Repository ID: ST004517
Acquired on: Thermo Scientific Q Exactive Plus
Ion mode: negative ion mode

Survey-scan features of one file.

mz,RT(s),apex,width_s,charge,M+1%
553.321,715,6.5e5,3,1,32
399.185,715,1.9e5,4,-,-
327.265,715,1.5e5,2,-,-
359.190,715,1.4e5,3,-,-
290.198,715,1.4e5,7,1,15
191.008,715,8.6e4,19,-,-
331.249,715,1.6e5,2,-,-
368.190,715,1.2e5,3,1,28
457.238,715,8.7e4,2,-,-
365.197,715,8.5e4,14,1,25
805.446,716,2.4e5,3,1,46
589.332,716,1.5e5,3,1,34
195.811,716,9.6e4,9,-,-
550.321,717,6.8e5,2,1,36
291.160,717,6.1e5,3,1,18
418.263,717,3.2e5,2,1,28
197.808,717,1.2e5,10,-,-
187.861,717,8.7e5,8,1,2
286.166,717,2.0e5,3,-,-
539.230,717,1.6e5,3,-,-
162.839,718,4.1e5,16,-,-
585.272,718,2.1e5,3,1,41
141.868,718,1.5e5,8,-,-
427.216,718,1.3e5,3,-,-
143.865,718,9.5e4,8,-,-
191.855,718,8.0e4,8,-,-
387.287,718,5.2e5,3,1,21
160.842,718,4.3e5,8,-,-
483.333,718,4.1e5,3,1,30
349.202,718,2.6e5,3,-,-
193.087,718,2.6e5,3,-,-
124.002,718,2.1e5,18,-,-
344.190,718,1.4e5,3,1,26
84.991,718,1.4e5,22,-,-
563.268,718,1.4e5,4,1,29
521.312,718,1.4e5,6,-,-
164.836,718,1.3e5,8,-,-
129.976,718,9.9e4,23,-,-
478.317,718,8.9e4,5,1,36
101.981,719,4.4e5,22,-,-
565.284,719,3.2e5,4,1,36
313.239,719,2.8e5,3,-,-
168.987,719,1.1e5,21,-,-
463.307,719,1.1e5,4,-,-
321.207,720,9.1e5,3,1,20
413.164,720,7.3e5,3,1,22
475.268,720,6.3e5,3,1,27
492.296,720,4.3e5,2,1,30
470.276,720,2.8e5,4,1,32
553.211,720,2.5e5,2,-,-
590.246,720,2.3e5,9,1,27
464.301,720,1.6e5,4,-,-
539.323,720,1.2e5,3,-,-
367.213,720,8.4e4,25,-,-
499.237,721,8.4e5,4,1,27
611.380,721,5.5e5,3,1,33
461.291,721,5.4e5,3,1,27
481.317,721,3.5e5,7,1,30
531.299,721,2.0e5,4,1,27
315.182,721,1.8e5,6,1,16
447.134,721,1.8e5,3,-,-
351.218,721,9.7e4,10,1,22
401.255,721,9.2e4,3,-,-
425.201,721,4.6e5,3,1,27
511.274,721,4.3e5,3,1,27
393.265,721,3.2e5,3,-,-
567.318,721,1.0e5,4,-,-
239.060,722,5.3e5,3,-,-
483.254,722,2.8e5,3,-,-
557.279,722,2.7e5,3,1,32
378.286,722,1.6e5,3,-,-
223.028,722,8.1e4,4,-,-
334.260,723,3.7e5,3,-,-
520.328,723,3.3e5,3,-,-
525.253,723,1.1e5,3,-,-
368.190,723,9.6e4,4,-,-
449.291,724,2.7e5,5,1,28
295.617,724,1.2e5,12,2,51
449.327,724,1.1e5,3,-,-
499.310,725,4.7e5,3,-,-
465.322,725,4.4e5,3,1,29
243.160,725,3.8e5,3,-,-
328.162,725,1.9e5,4,2,41
744.400,725,9.6e4,3,-,-
522.344,726,7.4e5,3,1,30
146.939,726,5.6e5,38,-,-
500.325,726,3.9e5,2,1,28
551.322,726,2.4e5,3,-,-
311.223,726,1.7e5,6,1,17
185.950,726,1.4e5,23,-,-
526.285,726,1.3e5,3,-,-
258.916,726,1.3e5,22,-,-
102.949,726,1.1e5,25,-,-
192.929,726,9.2e4,25,-,-
207.919,726,8.8e4,23,-,-
315.064,726,8.8e4,3,-,-
509.258,726,3.5e5,3,1,32
402.286,726,1.8e5,2,-,-
419.277,726,1.2e5,2,-,-
457.281,726,1.1e5,18,1,27
469.227,726,1.1e5,7,-,-
530.287,726,1.1e5,6,-,-
397.169,727,7.8e5,2,1,21
480.279,727,7.3e5,3,1,41
611.380,727,3.7e5,7,1,39
383.071,727,1.6e5,3,-,-
259.192,727,1.4e5,2,-,-
435.275,727,2.4e5,5,1,25
446.291,727,2.4e5,3,1,25
300.200,727,1.9e5,2,1,20
337.166,727,1.4e5,3,-,-
483.254,728,6.0e5,3,1,26
291.161,728,2.8e5,3,-,-
269.130,728,9.8e4,3,-,-
492.334,729,3.0e5,3,1,30
513.253,729,2.6e5,3,1,25
463.307,729,2.5e5,4,1,25
567.299,729,1.6e5,8,1,32
253.145,729,1.6e5,4,-,-
309.207,729,1.2e5,4,-,-
545.316,729,8.4e4,6,-,-
223.134,730,2.9e5,4,-,-
255.161,730,2.5e5,4,-,-
451.216,730,2.4e5,5,1,27
329.234,730,6.1e5,3,1,20
267.161,730,2.1e5,4,-,-
393.229,730,1.6e5,20,-,-
539.269,730,1.3e5,4,-,-
583.293,730,1.1e5,3,-,-
197.808,730,8.2e4,4,-,-
391.286,731,7.6e5,3,1,27
513.289,731,2.8e5,8,1,30
537.216,731,1.9e5,3,-,-
533.310,731,1.7e5,5,1,30
550.339,731,1.1e5,3,-,-
481.317,731,1.7e5,5,-,-
512.269,731,1.6e5,4,-,-
498.352,732,8.3e5,3,-,-
311.187,732,2.4e5,4,-,-
859.680,733,7.9e5,3,1,73
335.186,733,5.5e5,3,1,20
507.205,733,5.1e5,5,1,32
468.259,733,4.5e5,3,-,-
467.301,733,4.2e5,17,-,-
464.092,733,3.9e5,3,-,-
799.596,733,3.6e5,4,-,-
873.659,733,3.1e5,3,1,42
491.302,733,3.0e5,17,-,-
117.929,733,2.9e5,5,-,-
835.557,733,2.8e5,3,-,-
313.072,733,2.5e5,4,-,-
465.286,733,2.4e5,21,1,33
84.008,733,2.4e5,6,-,-
413.255,733,2.4e5,7,-,-
551.305,733,2.2e5,14,1,42
905.633,733,2.2e5,3,-,-
553.320,733,1.5e5,5,-,-
391.213,733,1.4e5,8,-,-
584.326,733,1.2e5,7,-,-
857.664,733,1.1e5,3,-,-
523.292,733,9.3e4,7,-,-
555.335,733,8.5e4,20,-,-
490.281,733,8.2e4,5,-,-
555.263,733,8.1e4,7,-,-
861.569,734,8.5e5,3,1,57
97.440,734,5.5e5,4,-,-
439.270,734,4.0e5,13,-,-
479.301,734,3.9e5,3,1,24
113.323,734,3.5e5,4,-,-
593.130,734,3.4e5,3,-,-
543.300,734,3.2e5,10,1,44
469.317,734,2.7e5,18,-,-
101.821,734,2.4e5,3,-,-
437.254,734,2.3e5,12,-,-
441.195,734,2.2e5,4,-,-
851.593,734,2.1e5,4,-,-
510.315,734,1.9e5,15,-,-
915.544,734,1.7e5,5,1,75
407.008,734,1.4e5,4,-,-
416.078,734,1.4e5,3,-,-
435.239,734,1.3e5,5,-,-
497.311,734,1.3e5,10,-,-
187.134,734,1.3e5,3,-,-
525.308,734,1.2e5,7,-,-
369.228,734,1.1e5,13,-,-
331.192,734,9.2e4,3,-,-
531.298,734,8.9e4,5,-,-
96.960,734,8.8e4,4,-,-
327.051,735,8.8e5,3,1,18
90.731,735,5.7e5,3,-,-
483.296,735,4.7e5,11,1,40
301.627,735,4.3e5,16,2,34
525.216,735,2.8e5,4,-,-
452.966,735,1.6e5,4,-,-
389.269,735,1.2e5,6,-,-
232.931,735,1.1e5,5,-,-
529.339,735,1.0e5,6,-,-
489.286,735,9.4e4,27,-,-
353.233,735,9.2e4,20,-,-
525.344,735,8.6e4,11,-,-
